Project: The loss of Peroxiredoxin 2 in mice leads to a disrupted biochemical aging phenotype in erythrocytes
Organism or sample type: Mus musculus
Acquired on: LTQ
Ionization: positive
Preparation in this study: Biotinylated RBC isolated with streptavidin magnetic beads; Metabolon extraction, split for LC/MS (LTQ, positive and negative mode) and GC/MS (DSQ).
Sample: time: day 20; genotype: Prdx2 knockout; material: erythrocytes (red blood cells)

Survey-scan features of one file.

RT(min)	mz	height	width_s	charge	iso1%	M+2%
6.51	411.2	2.4e4	3	-	-	-
6.52	317.1	7.1e3	6	-	-	-
6.53	143.2	2.4e4	28	-	-	-
6.53	132.2	1.5e4	26	-	-	-
6.53	113.2	9.9e3	26	-	-	-
6.54	408.8	1.1e4	2	-	-	-
6.54	322.3	8.1e3	3	-	-	-
6.54	412.6	7.8e3	4	1	27	-
6.54	363.3	7.5e3	6	-	-	-
6.56	120.2	1.0e4	21	-	-	-
6.56	411.0	1.8e4	2	-	-	-
6.56	390.4	8.5e3	3	-	-	-
6.57	117.1	1.5e4	31	-	-	-
6.57	408.1	6.0e3	2	-	-	-
6.60	411.5	1.6e4	4	-	-	-
6.60	327.1	6.1e3	3	-	-	-
6.60	804.7	6.1e3	3	-	-	-
6.60	364.1	5.7e3	3	-	-	-
6.63	411.0	1.5e4	5	-	-	-
6.63	336.2	8.6e3	3	-	-	-
6.63	289.0	5.9e3	3	-	-	-
6.67	368.7	7.8e3	6	-	-	-
6.68	294.1	5.9e3	3	-	-	-
6.77	410.4	8.2e3	5	-	-	-
6.79	126.2	1.3e4	2	-	-	-
6.79	109.2	6.7e3	2	-	-	-
6.79	329.2	6.3e3	5	-	-	-
6.79	419.1	6.0e3	14	-	-	-
6.81	411.5	9.1e3	8	-	-	-
6.82	444.7	6.1e3	4	-	-	-
6.85	336.3	1.0e4	2	-	-	-
6.96	126.1	1.2e4	6	-	-	-
7.00	411.2	8.3e3	10	-	-	-
7.02	329.3	6.0e3	3	-	-	-
7.02	336.1	5.9e3	2	-	-	-
7.13	336.3	8.4e3	5	-	-	-
7.27	329.4	7.5e3	5	-	-	-
7.30	411.5	5.8e3	7	-	-	-
7.31	394.4	3.8e4	7	-	-	-
7.36	336.8	1.3e4	7	-	-	-
